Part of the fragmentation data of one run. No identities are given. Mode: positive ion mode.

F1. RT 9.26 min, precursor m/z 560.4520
227.2007 (100)
282.2829 (14)
283.2590 (11)
228.2056 (11)
124.0866 (10)
199.1743 (9)
310.3034 (9)
515.3215 (7)
255.2360 (6)
450.3531 (5)
145.1020 (5)
239.2357 (4)
517.3386 (4)
558.3815 (4)
76.0747 (4)
457.2836 (4)
225.2381 (4)
177.1665 (4)
165.1621 (3)
137.0950 (3)
229.8869 (3)
140.0467 (3)
469.3069 (3)
118.0973 (3)
125.0944 (3)
282.2343 (3)
284.2653 (3)
458.2816 (3)

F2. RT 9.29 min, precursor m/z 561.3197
559.3827 (100)
561.3243 (80)
310.3101 (78)
282.2800 (71)
124.0881 (49)
283.2703 (35)
227.1992 (32)
125.0887 (20)
515.3193 (18)
311.3134 (16)
559.5204 (14)
309.3315 (12)
558.1937 (11)
311.2724 (11)
91.0545 (10)
327.3417 (9)
172.1409 (8)
354.2310 (8)
505.3132 (8)
190.9053 (8)
556.7369 (8)
558.3976 (8)
284.2647 (8)
417.2079 (8)
284.2934 (7)
283.1467 (7)
299.2990 (7)
557.8488 (7)

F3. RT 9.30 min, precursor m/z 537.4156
537.4113 (100)
282.2797 (94)
283.2886 (28)
281.3009 (17)
87.0428 (13)
177.1152 (10)
198.9178 (10)
535.3432 (9)
299.3047 (9)
284.3005 (8)
231.0241 (7)
475.3286 (7)
326.3459 (7)
101.0653 (7)
164.1516 (7)
401.3672 (7)
418.4198 (7)
81.0668 (6)
121.1055 (6)
291.2761 (6)
200.9175 (6)
300.3102 (6)
190.1607 (6)
498.1014 (6)
222.1942 (5)
510.4117 (5)
511.3946 (5)
255.2294 (5)

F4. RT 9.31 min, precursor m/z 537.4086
537.4085 (100)
282.2787 (92)
299.3069 (29)
87.0454 (11)
300.3152 (11)
284.2932 (11)
355.0717 (11)
283.2826 (10)
203.1309 (10)
455.4560 (8)
281.3001 (8)
534.4014 (6)
318.7998 (6)
521.5681 (6)
133.1017 (6)
175.1368 (6)
266.9939 (5)
117.0910 (5)
227.1973 (5)
357.2197 (5)
282.3125 (5)
261.1654 (4)
266.1060 (4)
499.2646 (4)
534.3254 (4)

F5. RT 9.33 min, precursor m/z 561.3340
561.3299 (100)
559.3809 (63)
310.3093 (59)
282.2733 (38)
515.3189 (27)
124.0869 (27)
283.2841 (12)
273.1723 (9)
327.3376 (9)
125.0891 (8)
126.0891 (8)
137.1065 (8)
311.3110 (6)
559.2664 (6)
457.2736 (6)
469.3383 (6)
558.3428 (6)
227.2046 (5)
282.2017 (5)
310.2566 (5)
176.1352 (5)
125.0196 (5)
559.5458 (5)
296.2754 (5)
559.5134 (4)

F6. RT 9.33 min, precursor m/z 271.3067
104.0238 (100)
85.1019 (69)
86.0982 (69)
269.2204 (51)

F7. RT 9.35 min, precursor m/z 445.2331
445.2396 (100)
443.3327 (40)
443.3013 (24)
341.2061 (19)
443.6811 (12)
205.1968 (11)
137.0643 (10)
128.0596 (9)
399.2382 (8)
340.3478 (8)
429.0842 (8)
185.0913 (7)
249.1142 (7)
371.2178 (6)
440.6510 (6)
314.2982 (5)
430.1004 (5)

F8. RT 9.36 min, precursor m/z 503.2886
503.2864 (100)
501.3699 (19)
311.2843 (13)
457.2739 (13)
109.1018 (12)
396.2901 (10)
261.2575 (9)
458.2580 (8)
133.0876 (6)
500.3413 (6)
500.4254 (6)
327.2542 (5)

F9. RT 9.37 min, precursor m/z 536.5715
536.5736 (100)
282.2823 (87)
299.3044 (21)
198.9112 (19)
533.3925 (18)
87.0423 (15)
533.3527 (13)
255.2417 (10)
283.2767 (9)
371.0959 (9)
284.2945 (9)
299.2328 (9)
280.2996 (8)
527.5149 (8)
475.2811 (8)
284.2631 (7)
311.3211 (7)
534.3561 (7)
176.1364 (7)
98.9850 (7)
408.7886 (7)
355.0683 (6)
194.9349 (6)
339.1762 (6)
391.1669 (6)
490.4907 (6)
534.4076 (6)
309.0993 (5)

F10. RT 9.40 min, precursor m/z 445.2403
445.2403 (100)
443.3273 (57)
443.2986 (23)
443.2467 (7)
341.0253 (6)
341.1972 (6)
97.1027 (5)
276.0573 (5)
332.2071 (5)
342.9843 (4)
244.2144 (4)
279.2076 (3)

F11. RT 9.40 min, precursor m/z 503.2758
503.2785 (100)
457.2855 (15)
501.3512 (13)
208.1738 (10)
87.0481 (8)
279.2697 (8)
399.2254 (7)
500.5304 (7)
103.0375 (6)
501.3054 (5)

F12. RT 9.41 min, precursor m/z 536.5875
282.2798 (100)
283.2823 (44)
87.0451 (37)
281.2994 (30)
534.3722 (22)
299.3030 (21)
533.3739 (20)
145.9094 (19)
101.0741 (17)
311.3209 (15)
435.2282 (13)
534.5770 (13)
285.3031 (13)
143.0932 (12)
285.0051 (11)
117.0905 (10)
175.1412 (10)
199.1781 (10)
191.8981 (10)
466.3130 (10)
267.1584 (9)
198.9067 (9)
331.0781 (9)
489.8122 (9)
533.3268 (9)
201.0408 (8)
251.0465 (8)
253.2666 (8)

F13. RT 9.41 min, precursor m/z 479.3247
98.9843 (100)
479.3230 (27)
435.3737 (13)
436.3542 (11)
267.1712 (9)
215.1655 (8)
267.0849 (8)
435.3440 (7)
477.3022 (6)
80.9735 (6)
283.2818 (6)
227.2049 (6)
463.1187 (5)
444.1404 (4)
105.0717 (4)
87.0452 (4)
429.4350 (3)
435.3083 (3)

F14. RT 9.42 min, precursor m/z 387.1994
387.2007 (100)
385.2674 (24)
340.3464 (6)
144.0795 (5)
384.2837 (5)
142.1245 (5)
127.0373 (4)
283.1468 (4)
341.1962 (4)
385.1940 (4)

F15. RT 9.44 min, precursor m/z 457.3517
457.3455 (100)
411.3920 (6)
288.0366 (6)
411.2704 (6)
126.1479 (5)
321.2451 (5)
412.2615 (5)

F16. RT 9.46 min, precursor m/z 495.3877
98.9855 (100)
435.3613 (17)
267.1729 (11)
457.3429 (8)
493.2431 (8)
85.1020 (7)
113.1250 (5)
162.0199 (5)
116.9959 (5)
204.1748 (5)
493.5185 (5)
268.1784 (5)
143.1037 (5)
144.0354 (5)
493.5469 (4)
478.5068 (4)
255.2349 (4)
437.3526 (4)
283.2681 (3)
432.6523 (3)

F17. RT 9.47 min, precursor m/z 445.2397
445.2396 (100)
443.3359 (53)
443.2956 (25)
399.2293 (20)
359.0332 (9)
163.1518 (7)
442.3394 (7)
433.9001 (6)
443.2055 (6)
267.1639 (6)
184.0245 (5)
146.1061 (4)

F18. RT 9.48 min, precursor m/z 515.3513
515.3522 (100)
505.2864 (13)
273.2505 (11)
123.1123 (10)
283.2600 (10)
119.0923 (10)
471.0983 (9)
256.2582 (8)
513.3444 (8)
513.3869 (7)
345.1486 (7)
284.2596 (6)
457.3344 (6)
513.5030 (6)
483.1288 (5)
512.5158 (5)
512.4264 (5)

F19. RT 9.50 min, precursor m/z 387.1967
387.2007 (100)
341.1968 (8)
239.2378 (7)
187.0844 (6)
201.0893 (6)
243.1204 (6)
277.0796 (5)
173.1326 (5)
269.2078 (5)
149.1340 (5)
283.1493 (5)
385.2407 (5)
209.0341 (5)
340.3520 (5)
227.0210 (4)
287.1552 (4)
385.2036 (4)
297.3386 (4)
339.3532 (3)
385.2845 (3)

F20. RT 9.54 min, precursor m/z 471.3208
235.2883 (100)
305.2462 (82)
138.0692 (79)
129.0663 (74)
340.9322 (71)
293.2518 (62)
451.3366 (62)
83.0877 (59)
453.3720 (59)
425.3796 (56)
103.0397 (53)

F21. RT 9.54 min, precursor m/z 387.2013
341.1883 (100)
385.2448 (84)
384.4209 (39)
283.2820 (38)
371.2110 (33)
283.1497 (26)
109.1025 (25)
385.2933 (25)
385.3486 (25)
370.3133 (24)
295.1768 (23)
223.0624 (20)
342.2003 (20)

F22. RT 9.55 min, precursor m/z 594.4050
594.4000 (100)
310.3136 (20)
591.3618 (14)
283.2660 (13)
311.2975 (11)
227.1997 (10)
255.2332 (9)
312.3285 (7)
229.1364 (7)
312.2924 (7)
448.3392 (7)
591.4833 (6)
592.3582 (6)
95.0864 (6)
205.1562 (6)
87.0452 (6)
325.3304 (6)
228.2051 (5)
294.1849 (5)
591.9244 (5)
210.9614 (5)
247.2386 (5)
355.0775 (5)
359.1963 (5)
481.3309 (5)
566.3114 (5)
433.3024 (5)
522.3999 (5)

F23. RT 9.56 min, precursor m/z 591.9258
227.2016 (100)
310.3057 (57)
588.5572 (37)
255.2315 (34)
543.3508 (34)
311.3046 (33)
589.3454 (32)
591.9265 (27)
589.4046 (24)
87.0451 (23)
108.0844 (23)
351.2484 (22)
225.0410 (21)
235.1809 (19)
414.4245 (19)
214.9865 (17)
309.1624 (17)
530.4554 (17)
156.1045 (16)
433.2980 (16)
575.3395 (15)
588.4493 (15)
177.1180 (15)
183.1060 (15)
233.1793 (15)
576.5779 (15)
589.5227 (15)
588.4189 (14)

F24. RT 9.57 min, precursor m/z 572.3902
572.3895 (100)
570.4230 (13)
227.2028 (12)
334.9536 (8)
556.4457 (8)
255.2358 (8)
514.0553 (7)
283.2617 (7)
528.3593 (6)
117.0899 (5)
164.1087 (5)
305.2529 (5)
527.3681 (5)
261.1684 (5)
568.8777 (5)
95.0884 (5)
265.1610 (4)
569.3926 (4)
569.5753 (4)
178.9955 (4)
89.0608 (4)
435.3710 (4)
553.3881 (4)
569.2827 (4)
570.4637 (4)
199.1692 (3)
555.4017 (3)

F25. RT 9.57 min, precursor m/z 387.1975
387.2006 (100)
385.2542 (26)
385.3014 (18)
325.1594 (6)
122.1046 (6)
215.8282 (5)
283.2793 (4)
327.2076 (4)
121.1031 (4)

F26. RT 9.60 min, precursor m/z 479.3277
98.9852 (100)
435.3571 (26)
267.1740 (18)
193.0887 (7)
477.3062 (7)
390.3545 (7)
177.1118 (6)
436.3258 (5)
477.2021 (5)
142.9503 (5)
124.9324 (5)
225.2253 (5)
437.3690 (5)
436.3603 (4)
259.1941 (4)
316.9995 (4)
465.3285 (4)
438.7019 (4)
365.1682 (3)
457.4364 (3)
477.4036 (3)
256.2649 (3)
431.2405 (3)
477.5377 (3)

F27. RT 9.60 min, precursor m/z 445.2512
443.3344 (100)
443.2932 (29)
232.1439 (22)
359.0202 (21)
399.2388 (17)
283.1642 (15)
401.2397 (12)
360.0139 (11)
227.0452 (10)

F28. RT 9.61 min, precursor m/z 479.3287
98.9847 (100)
435.3619 (31)
267.1860 (20)
311.1389 (11)
99.1203 (8)
477.2827 (8)
227.1976 (8)
461.2529 (7)
437.3748 (6)
277.2136 (6)
308.1943 (5)
476.3045 (5)
111.1193 (5)
268.1768 (5)
465.3695 (4)
358.2291 (4)
476.4205 (4)
435.0154 (4)

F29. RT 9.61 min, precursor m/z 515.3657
512.4985 (100)
383.8842 (47)
460.2899 (38)
373.9094 (37)
284.2647 (36)
283.2468 (35)
345.1546 (34)
311.1396 (30)
133.0621 (27)
265.0257 (27)
355.2473 (26)
401.2328 (26)
512.2136 (24)
397.1593 (23)
513.5052 (21)
335.1385 (19)
417.2595 (19)
513.7399 (19)

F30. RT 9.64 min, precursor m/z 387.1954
387.1986 (100)
385.2589 (18)
341.1939 (16)
295.1908 (10)
338.3384 (7)
385.3029 (6)
385.3418 (6)
384.0287 (5)

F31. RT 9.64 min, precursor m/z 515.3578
515.3565 (100)
512.5023 (15)
87.0434 (13)
472.9870 (12)
412.2802 (11)
257.2745 (11)
513.4578 (9)
513.3328 (9)
455.3426 (8)
469.3119 (8)
98.9882 (8)
367.2136 (8)
512.3532 (8)
457.3424 (7)
294.1087 (7)
429.0206 (6)

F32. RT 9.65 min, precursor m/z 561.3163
559.3822 (100)
124.0866 (44)
559.5201 (12)
515.3159 (12)
310.3149 (10)
299.3056 (8)
559.4830 (6)
81.0337 (5)
372.2285 (5)
125.0947 (5)
172.1412 (5)
88.0463 (5)
282.2780 (5)
558.4147 (5)
241.1092 (4)
457.2891 (4)
281.2942 (4)
516.3250 (4)
478.2461 (4)
559.7460 (4)
401.2047 (4)
275.2700 (4)
435.3538 (4)
483.2840 (4)
309.3154 (3)
393.2003 (3)
559.2400 (3)
98.9850 (3)

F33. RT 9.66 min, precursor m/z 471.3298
471.3316 (100)
469.2005 (12)
468.5522 (8)
321.1039 (8)
439.2314 (8)
146.9988 (8)
468.3230 (8)
173.1076 (6)
469.3294 (6)
429.2865 (6)
219.1136 (5)
304.9484 (5)
306.1315 (4)
469.1273 (4)
469.2807 (4)
451.4710 (4)

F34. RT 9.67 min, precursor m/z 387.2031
387.2005 (100)
385.2589 (70)
89.0600 (15)
341.2089 (11)
87.0462 (6)
191.1809 (6)
339.3382 (6)
83.0876 (5)
350.0150 (5)
178.0626 (5)

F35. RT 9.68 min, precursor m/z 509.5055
509.5094 (100)
282.2838 (64)
254.2468 (44)
299.3001 (41)
281.2991 (22)
271.2759 (19)
283.2874 (18)
253.2646 (14)
300.3160 (12)
310.3148 (12)
243.2395 (12)
108.0806 (8)
235.1061 (8)
465.1923 (7)
226.2256 (7)
253.2207 (7)
226.1706 (6)
227.1969 (6)
249.1357 (6)
267.1874 (6)
284.2828 (5)
444.2030 (5)
506.8405 (5)
90.0640 (5)
125.1353 (5)
424.3298 (5)
465.3553 (5)
174.9831 (4)

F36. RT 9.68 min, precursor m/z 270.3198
253.7714 (100)
86.1059 (55)
254.2461 (37)
151.1050 (35)

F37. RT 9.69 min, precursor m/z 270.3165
270.3173 (100)
268.3327 (4)
200.0705 (2)
85.1029 (2)
131.0854 (2)
166.0551 (2)
160.0243 (2)

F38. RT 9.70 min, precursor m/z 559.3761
124.0881 (100)
515.3236 (26)
85.1018 (26)
556.4117 (26)
272.9882 (19)
125.0830 (18)
357.1924 (18)
556.3789 (18)
556.5162 (17)
123.0928 (16)
513.3584 (16)
496.4421 (15)
331.1587 (14)
457.2712 (14)
557.3631 (13)
556.2448 (12)
557.4992 (12)
557.3992 (11)

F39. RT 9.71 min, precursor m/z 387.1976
387.1991 (100)
385.2665 (34)
341.1951 (28)
338.3386 (8)
283.1673 (8)
371.2155 (7)
227.1384 (7)
127.9746 (6)
174.1293 (6)
225.0412 (5)
385.1647 (5)
342.1278 (5)

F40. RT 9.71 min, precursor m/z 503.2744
501.3681 (100)
501.3057 (55)
196.8633 (50)
461.0069 (46)
147.1132 (43)
457.2908 (38)
500.3528 (38)
115.0748 (34)
383.2118 (32)
117.0948 (30)
155.0867 (30)
489.4570 (30)
132.0756 (24)
401.2235 (24)
458.2802 (24)
123.1169 (23)
168.0805 (23)
189.0105 (22)

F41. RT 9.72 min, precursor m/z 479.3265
479.3252 (100)
98.9854 (80)
116.9942 (18)
267.1839 (12)
435.3638 (11)
90.9790 (10)
327.3388 (9)
223.0518 (8)
476.2892 (7)
141.0709 (6)
436.3594 (5)
215.2046 (5)
311.1292 (5)

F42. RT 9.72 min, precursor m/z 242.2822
151.0824 (100)
200.2340 (73)

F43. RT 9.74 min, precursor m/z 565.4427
565.4427 (100)
282.2808 (40)
310.3130 (38)
562.3289 (22)
563.3251 (19)
281.2941 (17)
327.3355 (15)
283.2848 (10)
87.0451 (9)
358.8423 (8)
311.3141 (8)
299.3025 (7)
562.3950 (7)
86.0982 (7)
98.9823 (6)
235.1643 (6)
227.2511 (6)
81.0294 (5)
400.8238 (5)
544.3901 (4)
561.3116 (4)
242.2810 (4)
134.1090 (4)
177.1090 (4)
311.2644 (4)
479.3233 (4)
265.2461 (3)
328.3379 (3)

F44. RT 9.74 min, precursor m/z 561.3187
561.3254 (100)
559.3806 (80)
282.2794 (21)
124.0877 (18)
559.5289 (14)
255.2338 (10)
515.3450 (10)
310.3133 (10)
260.3005 (5)
327.3270 (5)
309.3217 (4)
458.2814 (4)
176.1275 (4)
415.2374 (4)
552.0933 (4)
559.2905 (4)
559.4402 (4)
281.2854 (4)
227.2019 (4)
283.2898 (4)
414.9924 (3)
475.2814 (3)
516.3291 (3)
399.2316 (3)

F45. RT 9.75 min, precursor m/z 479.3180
98.9841 (100)
479.3237 (98)
311.1301 (22)
267.1737 (13)
436.3594 (10)
89.0587 (8)
167.0704 (7)
124.9371 (7)
435.3716 (7)
311.8034 (6)
281.2467 (5)

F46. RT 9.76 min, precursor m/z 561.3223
561.3220 (100)
559.3826 (67)
282.2816 (23)
125.0796 (9)
559.5179 (9)
310.3076 (9)
515.3237 (8)
559.3280 (8)
513.3715 (8)
131.0795 (6)
558.1429 (5)
559.2536 (5)
249.8646 (5)
516.3240 (5)
124.0836 (4)
198.0894 (4)
415.2274 (4)
163.1486 (4)
255.2462 (4)
309.2987 (4)
518.0397 (4)
543.5575 (4)
557.6990 (4)
227.2007 (4)
228.2024 (4)
425.3291 (4)
558.3495 (4)
161.0864 (3)

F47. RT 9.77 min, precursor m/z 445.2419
445.2411 (100)
443.2982 (18)
443.3400 (17)
399.2266 (8)
227.9508 (7)
125.0637 (7)
417.1293 (7)
416.4218 (6)
215.9735 (5)
400.2454 (5)
324.1067 (5)
440.8499 (5)
225.0434 (4)
383.8411 (4)
399.0423 (4)

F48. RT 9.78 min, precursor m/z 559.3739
124.0886 (100)
557.3657 (99)
556.3745 (75)
87.0474 (63)
557.3253 (58)
440.2295 (41)
453.2558 (39)
515.2917 (39)
255.2384 (37)
557.4261 (37)
557.8422 (37)
140.0405 (32)
205.0911 (32)
125.0947 (31)
457.2804 (31)
488.2596 (30)
541.3736 (30)
283.2827 (28)
503.2657 (28)
543.4777 (28)
556.5170 (28)
311.2895 (27)
411.2709 (27)
525.2193 (26)
557.5548 (23)
521.9549 (22)

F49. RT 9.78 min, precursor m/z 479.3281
479.3233 (100)
98.9854 (52)
477.2895 (15)
267.1771 (9)
124.9382 (8)
311.1387 (8)
80.9727 (7)
435.3633 (6)
321.2733 (5)
459.2852 (5)
436.9582 (5)
96.0553 (4)
87.0463 (4)
177.1664 (4)

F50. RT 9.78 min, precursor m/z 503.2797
503.2794 (100)
501.3778 (14)
399.2438 (10)
501.3214 (7)
484.3500 (6)
381.2683 (5)
314.2874 (5)
411.2694 (5)
432.9255 (4)
177.1105 (4)
311.2937 (4)
501.5193 (4)
343.1726 (4)
370.0060 (4)
458.2720 (3)

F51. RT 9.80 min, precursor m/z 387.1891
385.2555 (100)
370.0538 (41)
385.2952 (41)
133.0852 (32)
342.1935 (25)
324.3308 (24)
342.3336 (22)
350.3730 (22)
371.3979 (20)

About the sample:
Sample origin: Homo sapiens
Acquired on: maXis
Study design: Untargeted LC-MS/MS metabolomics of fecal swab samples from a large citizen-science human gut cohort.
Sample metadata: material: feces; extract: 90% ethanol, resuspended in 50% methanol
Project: AmericanGut3K dataset
Keywords: Fecal
